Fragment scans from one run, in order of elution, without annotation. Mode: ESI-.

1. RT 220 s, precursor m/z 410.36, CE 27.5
128.01 352
128.95 14
146.03 34
219.26 157
220.22 26
263.14 556
264.27 67
281.14 585
282.15 72
329.03 83
330.12 21
348.42 52
366.20 53
367.28 36
374.15 24
391.24 30
392.22 999
393.30 229

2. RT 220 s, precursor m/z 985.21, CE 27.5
861.22 15
900.71 248
901.67 59
909.45 406
910.15 767
911.11 46
916.99 16
918.42 86
919.22 58
927.25 142
928.48 22
941.13 13
962.48 17
966.67 999
967.67 340
969.42 21
971.70 14
972.43 40

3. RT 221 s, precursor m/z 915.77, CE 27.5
787.69 11
803.21 13
829.43 13
838.37 20
850.91 11
871.34 19
872.33 10
883.70 12
884.71 13
897.85 133
898.70 65
906.76 999
907.77 139

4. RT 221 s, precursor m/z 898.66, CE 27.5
785.67 44
839.56 105
840.52 13
846.54 32
847.29 34
848.51 20
853.09 23
854.38 93
855.08 55
861.59 363
862.54 79
864.20 28
867.57 50
876.74 999
877.63 128
882.04 51
883.62 47
884.41 25

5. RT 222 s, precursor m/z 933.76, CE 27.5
539.29 95
591.26 96
637.32 117
645.93 96
674.65 106
681.64 555
701.19 98
708.96 107
709.90 999
710.68 824
758.72 97
767.63 143
768.49 61
833.72 145
903.16 89
916.20 125
917.17 100
924.57 209

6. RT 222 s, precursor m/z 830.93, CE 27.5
693.45 25
708.55 45
742.16 121
742.91 32
766.60 66
767.27 24
768.24 32
770.99 999
771.99 64
775.67 426
785.30 22
792.82 126
797.21 101
798.06 26
808.03 19
808.97 34
813.06 23
815.66 88

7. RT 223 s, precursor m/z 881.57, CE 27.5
693.40 20
708.57 45
766.68 38
775.65 29
788.40 34
792.72 179
793.43 101
817.51 37
821.88 703
826.37 276
827.27 21
843.25 97
843.99 39
844.93 14
848.20 999
867.79 38
868.44 39
870.56 19

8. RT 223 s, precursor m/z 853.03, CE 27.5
708.64 153
764.18 196
766.23 77
767.00 73
775.79 327
793.41 222
797.66 385
798.27 78
798.90 52
810.70 111
811.68 49
815.02 497
815.80 103
819.29 953
820.01 999
821.33 50
837.29 65
839.63 89

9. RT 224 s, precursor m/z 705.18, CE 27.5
462.11 34
471.83 26
507.01 27
517.02 85
634.06 41
651.82 28
652.48 23
657.50 28
660.59 123
661.21 40
669.74 38
674.88 172
675.77 39
678.19 999
679.05 89
681.19 29
682.13 48
685.10 30

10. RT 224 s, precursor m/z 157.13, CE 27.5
86.97 5
95.08 5
96.97 7
98.01 13
111.09 14
111.98 7
113.04 57
127.01 19
139.11 42
157.00 999

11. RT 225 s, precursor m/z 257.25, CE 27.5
195.09 467
196.04 71
239.13 999
240.20 134

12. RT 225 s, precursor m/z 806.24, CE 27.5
717.00 14
726.13 18
727.01 14
786.25 125
787.19 17
790.54 999
791.47 17
794.68 21
795.38 13

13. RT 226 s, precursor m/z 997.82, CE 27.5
648.41 86
709.95 62
710.63 66
719.42 138
745.65 592
746.63 101
765.24 235
766.30 82
773.83 999
774.58 805
822.63 129
823.55 76
831.81 232
886.73 64
897.56 85
898.50 73
979.85 80
988.47 152

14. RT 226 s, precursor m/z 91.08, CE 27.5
58.99 65
70.98 78
88.88 41
90.97 999

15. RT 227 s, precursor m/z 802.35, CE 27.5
507.21 37
708.51 84
753.47 59
757.58 373
758.32 185
764.10 78
764.76 77
766.21 57
767.06 57
768.25 127
768.88 999
775.56 264
776.36 48
782.15 50
786.23 125
786.88 217
791.06 100
791.78 54

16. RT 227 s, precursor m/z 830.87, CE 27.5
660.37 20
708.51 31
766.64 22
775.55 65
781.62 58
782.42 33
786.29 612
786.95 113
792.84 90
796.71 17
797.48 999
810.98 62
812.81 15
815.28 707
816.09 72
818.35 19
819.53 71
820.25 19

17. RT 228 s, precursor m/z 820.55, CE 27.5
447.45 54
465.29 999
466.39 226
468.36 303
469.34 73
578.36 46
581.47 68
582.43 50
674.34 83
675.28 43
702.43 29
771.35 31
775.63 126
801.58 66
802.46 483
803.40 342
804.55 56
808.26 43

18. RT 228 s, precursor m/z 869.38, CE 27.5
461.33 15
522.38 32
528.36 19
618.44 42
619.47 16
659.38 43
660.47 11
694.45 26
695.46 22
738.49 999
739.51 404
825.37 22
826.45 13

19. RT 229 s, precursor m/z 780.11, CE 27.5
516.87 33
708.57 23
709.32 17
725.51 12
731.12 55
735.67 274
742.02 33
744.62 11
746.49 348
753.22 107
754.11 20
758.30 32
760.25 26
764.62 999
766.58 53
767.91 11
769.08 199
770.99 10

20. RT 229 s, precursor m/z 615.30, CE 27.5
269.75 13
423.28 64
424.05 36
472.27 26
487.22 19
570.79 69
573.89 14
576.85 36
577.62 19
581.73 999
594.70 40
598.35 14
599.28 349
599.94 225
601.33 71
602.34 57
603.63 131
605.73 13

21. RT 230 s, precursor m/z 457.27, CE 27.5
261.93 11
269.23 19
299.12 38
301.15 24
311.21 63
312.99 161
314.13 42
343.21 238
345.12 999
346.19 203
362.20 24
375.22 576
376.37 175
377.15 854
378.36 189
414.38 11
439.35 12
442.12 11

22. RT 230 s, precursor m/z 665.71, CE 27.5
457.44 13
472.36 14
487.14 43
487.92 20
600.47 12
620.36 14
624.98 12
627.83 111
632.51 999
633.97 30
637.54 20
645.67 21
649.21 24
650.34 17
652.22 40
653.82 55
655.22 11

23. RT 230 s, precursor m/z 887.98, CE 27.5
487.35 270
496.50 100
715.04 98
795.08 128
800.86 189
825.56 320
826.32 196
833.28 73
834.10 72
837.58 285
843.14 617
843.76 999
865.44 78
866.17 75
869.64 563
870.59 158
871.86 121
875.68 490

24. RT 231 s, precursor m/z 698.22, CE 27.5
415.98 23
421.70 182
423.39 33
431.89 44
441.63 123
575.10 26
647.88 45
654.25 35
663.01 472
663.91 89
664.68 23
671.31 42
675.18 26
678.46 91
680.99 54
682.70 999
686.09 31
687.28 174

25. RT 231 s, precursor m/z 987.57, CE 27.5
728.52 128
756.82 67
757.59 49
764.19 470
765.07 61
783.24 66
791.57 62
792.69 570
793.55 47
841.12 76
850.03 70
850.91 55
876.20 999
877.10 280
887.78 88
910.51 51
969.53 71
970.52 66

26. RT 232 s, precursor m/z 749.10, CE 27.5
349.32 18
419.79 33
421.80 129
422.45 19
431.60 70
435.94 30
441.95 71
518.83 19
648.04 88
654.42 59
655.51 24
663.04 999
664.00 181
689.23 27
706.12 39
715.15 92
716.17 83
737.22 35

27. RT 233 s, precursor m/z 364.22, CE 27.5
126.99 817
128.12 52
154.08 61
235.00 821
236.07 53
256.14 310
273.09 92
288.04 402
289.05 143
300.02 180
305.02 172
314.14 165
320.23 153
332.14 999
333.18 142
346.34 76
349.16 390
350.28 78

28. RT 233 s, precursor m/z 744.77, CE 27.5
473.90 146
474.54 53
483.81 94
493.87 118
503.87 251
505.33 68
596.94 59
679.75 55
693.29 61
702.13 999
703.13 94
721.68 85
722.52 68
723.89 188
726.16 95
729.06 285
729.96 101
732.50 170

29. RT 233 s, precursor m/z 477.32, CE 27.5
233.13 32
305.23 19
314.08 13
343.23 23
386.17 10
391.31 999
392.38 201
415.32 719
416.42 189
432.09 14
433.52 34
459.37 478
460.37 130

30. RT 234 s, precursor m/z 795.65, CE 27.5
473.73 80
493.81 100
715.22 235
717.11 84
741.14 237
755.79 999
756.61 943
757.62 79
759.26 83
765.37 96
770.96 106
775.59 110
778.86 72
780.03 222
781.52 129
783.26 184
783.97 104
786.03 150

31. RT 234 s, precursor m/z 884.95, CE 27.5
693.36 68
694.49 52
708.43 212
709.56 55
766.49 98
773.90 84
774.61 141
775.64 124
776.77 54
796.33 426
825.28 870
825.99 234
829.80 539
847.08 539
851.15 152
851.82 999
871.61 68
874.56 64

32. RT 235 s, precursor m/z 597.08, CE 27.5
423.47 61
550.38 16
555.77 22
556.71 17
558.89 16
559.54 16
560.47 19
563.49 113
573.82 57
576.82 27
577.72 35
578.33 238
579.03 35
580.37 50
581.32 136
583.34 17
584.62 222
585.91 999

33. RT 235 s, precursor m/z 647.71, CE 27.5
592.45 119
598.87 30
602.60 63
603.44 21
607.01 150
607.94 48
609.78 70
610.58 19
612.62 37
614.40 343
618.49 67
628.19 185
628.97 71
629.65 25
631.14 203
632.34 75
635.66 999
636.41 188

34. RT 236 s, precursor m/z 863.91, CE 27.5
764.23 106
799.40 141
803.51 115
809.28 164
809.93 72
819.41 117
831.98 97
837.44 247
838.34 308
841.83 505
842.65 231
843.76 368
844.53 68
845.77 80
847.56 999
848.40 618
851.90 164
853.66 859

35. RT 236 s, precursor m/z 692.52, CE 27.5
223.10 73
226.25 26
319.18 23
322.40 23
337.19 461
338.22 105
424.38 27
425.48 19
450.29 46
468.34 999
469.46 213
546.13 53
647.09 21
649.64 28
673.05 19
674.37 375
675.32 122
679.83 28

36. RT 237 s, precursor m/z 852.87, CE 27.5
504.92 35
510.73 50
734.81 39
749.52 66
750.60 72
753.47 59
774.47 58
821.74 83
828.35 82
829.22 54
833.12 152
835.47 71
836.66 240
837.74 999
838.64 116
841.16 38
841.96 841
842.79 503

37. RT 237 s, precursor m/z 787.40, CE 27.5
726.99 38
735.49 60
738.43 92
742.90 183
743.60 44
753.77 82
756.70 59
760.09 40
761.48 206
764.24 723
767.39 88
768.51 296
769.21 362
771.18 356
771.93 999
773.21 37
775.16 314
776.15 281

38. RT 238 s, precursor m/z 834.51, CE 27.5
708.32 25
709.20 36
766.98 31
775.72 116
776.68 35
784.87 67
789.72 432
790.39 244
796.05 48
796.82 95
800.28 55
800.88 873
813.93 39
814.62 61
818.89 999
819.76 45
822.81 43
823.49 53

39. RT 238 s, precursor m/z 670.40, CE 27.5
366.32 170
482.29 821
483.43 201
618.40 116
619.04 107
631.38 235
633.98 280
636.90 120
637.54 435
638.18 147
639.72 178
643.59 732
651.49 436
652.48 131
654.73 782
657.16 999
658.32 446
659.74 144

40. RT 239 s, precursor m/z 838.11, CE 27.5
749.24 71
770.76 320
775.65 188
778.63 201
782.24 127
783.02 92
796.92 278
799.86 71
804.18 90
805.07 127
817.95 125
818.74 304
819.68 116
821.42 545
822.24 272
823.24 635
824.30 97
825.88 999

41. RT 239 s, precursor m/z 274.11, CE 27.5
200.05 43
229.06 21
230.18 999
231.19 108

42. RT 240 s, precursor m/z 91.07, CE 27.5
58.90 46
70.86 71
88.92 16
90.91 999

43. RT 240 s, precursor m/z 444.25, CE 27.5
128.03 144
145.96 133
181.07 60
194.04 77
225.04 184
271.24 127
297.18 46
314.25 459
315.30 624
316.27 53
356.29 54
382.20 209
399.17 90
400.29 999
401.26 367
425.48 109
426.32 847
427.37 288

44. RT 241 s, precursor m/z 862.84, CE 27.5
472.41 46
487.40 103
766.15 115
775.87 44
788.18 132
812.29 43
813.21 52
817.77 112
818.55 999
819.77 47
830.24 60
836.10 85
839.42 93
840.43 118
844.67 163
845.73 142
846.60 95
850.77 247

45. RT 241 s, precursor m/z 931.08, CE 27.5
472.35 158
487.37 307
496.39 77
837.87 94
876.20 199
880.08 215
880.88 88
886.02 734
886.78 999
889.75 652
890.75 233
908.42 221
912.11 245
912.74 290
913.42 123
914.55 113
918.30 341
918.92 338

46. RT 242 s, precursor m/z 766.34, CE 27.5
687.35 82
697.37 175
707.56 125
725.74 806
729.65 151
735.87 999
736.77 77
741.59 480
742.30 423
744.63 153
745.76 658
746.73 192
750.28 509
751.53 921
752.27 340
754.32 123
756.22 538
756.86 249

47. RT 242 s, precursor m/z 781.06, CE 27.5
349.34 33
421.89 81
425.85 29
626.35 22
638.92 38
647.98 83
655.33 23
662.99 999
663.91 116
721.20 41
739.96 21
756.08 54
763.97 96
765.01 92
766.38 175
768.88 73
769.58 28
770.59 77

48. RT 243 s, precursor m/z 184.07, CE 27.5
57.13 48
69.00 112
71.10 61
72.92 63
85.03 56
89.04 499
93.08 50
97.05 90
100.94 126
108.97 127
121.15 69
123.01 62
125.16 141
138.92 999
141.02 146
165.07 532
168.13 62
169.76 56

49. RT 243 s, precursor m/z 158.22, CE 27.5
85.11 1
98.08 1
99.11 1
111.04 1
112.08 1
112.94 1
114.85 1
118.90 1
124.95 1
126.13 1
127.12 1
128.01 1
129.10 1
138.94 1
140.10 1
143.06 1
158.34 999

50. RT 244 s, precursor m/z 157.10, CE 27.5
112.90 5
157.15 999

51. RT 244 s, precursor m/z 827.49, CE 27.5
473.65 39
474.43 24
483.84 47
487.88 22
493.67 37
494.37 21
503.82 82
741.17 126
741.88 37
747.35 44
756.07 999
756.99 217
767.51 32
779.17 108
780.05 82
811.43 43
815.50 164
816.20 24

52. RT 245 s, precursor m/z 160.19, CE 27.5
159.12 999
160.12 115

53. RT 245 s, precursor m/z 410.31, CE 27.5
127.92 182
281.17 831
282.19 107
365.62 19
366.24 139
367.39 42
391.16 27
392.29 999
393.23 196

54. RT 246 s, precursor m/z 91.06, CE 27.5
59.01 55
70.92 89
88.85 44
91.06 999

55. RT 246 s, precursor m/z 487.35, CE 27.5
167.17 112
234.20 86
235.17 40
285.84 58
289.21 55
331.23 56
359.38 44
387.86 70
395.16 58
400.29 59
405.62 65
413.46 110
425.01 49
451.08 82
467.78 60
469.26 999
470.34 155
483.26 99

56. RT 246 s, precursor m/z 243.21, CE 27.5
78.95 999
198.15 19
199.16 13
226.90 18

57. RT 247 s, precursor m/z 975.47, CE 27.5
487.29 999
567.24 358

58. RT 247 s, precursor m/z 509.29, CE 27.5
389.29 304
390.44 83
447.29 11
473.24 131
474.41 43
491.28 999
492.27 257
508.93 13

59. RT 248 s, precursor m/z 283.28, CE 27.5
221.18 999
222.23 135
239.13 11
265.11 658
266.18 97

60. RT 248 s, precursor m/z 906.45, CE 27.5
806.90 89
816.67 64
846.30 116
852.36 185
861.91 61
874.45 48
878.51 51
880.58 297
881.41 52
884.46 377
885.17 213
886.03 54
886.86 223
887.68 46
890.09 240
890.85 999
894.31 61
896.32 264

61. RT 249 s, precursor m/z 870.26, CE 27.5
781.24 58
799.69 74
802.93 200
806.17 65
807.43 221
810.12 157
813.85 56
814.92 137
820.99 128
829.11 126
832.03 80
836.56 252
850.69 429
853.59 560
854.95 291
855.95 94
856.70 49
858.03 999

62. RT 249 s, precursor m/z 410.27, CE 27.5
128.00 184
281.15 800
282.29 115
305.27 15
366.38 122
367.34 33
392.16 999
393.18 169

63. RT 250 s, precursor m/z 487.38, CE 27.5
289.36 75
325.15 66
326.21 175
365.17 72
388.42 75
408.31 80
413.96 66
425.75 76
442.25 522
443.32 216
444.26 999
447.04 70
456.07 102
457.41 70
468.20 261
469.26 542
470.16 198
485.85 90

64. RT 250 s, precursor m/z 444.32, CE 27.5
127.95 334
146.01 322
147.09 17
194.10 19
224.98 24
253.27 18
271.23 211
272.25 30
299.20 24
314.37 212
315.20 512
316.26 88
354.27 87
382.32 40
400.33 537
401.36 138
426.20 999
427.26 172

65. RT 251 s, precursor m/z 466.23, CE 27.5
150.06 57
168.00 999
168.91 38
267.08 36
276.15 44
299.11 677
300.26 130
337.16 86
361.27 53
379.20 115
421.15 44
422.19 409
423.19 87
436.35 61
437.51 37
447.07 56
448.20 950
449.18 209

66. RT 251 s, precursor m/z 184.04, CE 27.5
69.01 87
73.11 50
89.01 576
97.11 72
99.00 62
101.10 66
108.95 137
124.01 79
127.00 105
139.06 999
140.25 58
140.97 106
147.12 134
151.08 72
154.40 49
155.70 52
165.06 574
167.20 122

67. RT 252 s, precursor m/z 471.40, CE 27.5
321.19 25
334.42 26
339.21 70
352.36 448
353.35 85
356.32 332
357.35 147
378.35 31
383.69 31
396.24 999
397.32 194
409.32 388
410.35 140
414.26 82
427.29 453
428.42 140
453.28 404
454.33 86

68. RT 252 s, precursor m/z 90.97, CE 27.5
58.94 46
71.00 45
88.95 24
90.89 999

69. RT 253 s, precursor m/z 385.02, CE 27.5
305.05 999
306.19 206
341.13 18

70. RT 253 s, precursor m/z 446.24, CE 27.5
127.87 304
145.92 105
255.25 33
262.09 24
272.56 56
273.23 191
274.31 38
317.01 211
318.07 27
384.18 37
385.44 17
402.16 517
403.37 135
407.08 49
427.18 77
428.27 999
429.22 209

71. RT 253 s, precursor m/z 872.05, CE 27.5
771.86 315
772.64 245
781.94 399
782.63 158
788.02 365
798.04 359
807.56 130
817.45 133
827.47 127
845.92 758
849.47 162
850.12 226
851.05 211
851.88 648
852.60 215
855.79 974
856.65 416
861.66 999

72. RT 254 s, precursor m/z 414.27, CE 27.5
277.29 91
321.15 169
322.36 31
323.32 20
333.03 19
334.39 53
338.16 27
339.20 738
340.29 132
352.32 600
353.37 156
357.17 110
358.20 15
370.34 403
371.38 61
378.27 26
396.30 999
397.37 231

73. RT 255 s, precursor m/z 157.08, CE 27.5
85.04 6
113.10 32
124.90 6
129.11 8
138.07 7
139.09 35
157.02 999

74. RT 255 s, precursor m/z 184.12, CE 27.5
68.75 70
72.97 92
88.92 720
89.56 57
91.89 150
93.17 46
101.09 249
115.13 45
123.14 39
125.02 41
138.95 999
139.92 243
141.06 373
152.06 43
153.00 118
155.24 89
164.98 685
167.03 72

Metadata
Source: Rattus norvegicus
Mass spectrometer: Thermo Q Exactive Orbitrap
Preparation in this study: Brain hemisphere flash frozen in liquid nitrogen; reversed phase ACE Excel 2 C18-PFP column (100 x 2.1 mm, 2 um); Thermo Q Exactive Orbitrap, positive and negative modes.
Method: negative mode, reversed phase C18-PFP
Material: brain tissue
Sample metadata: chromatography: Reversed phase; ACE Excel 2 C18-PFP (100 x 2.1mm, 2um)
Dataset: Cocaine administration and withdrawal
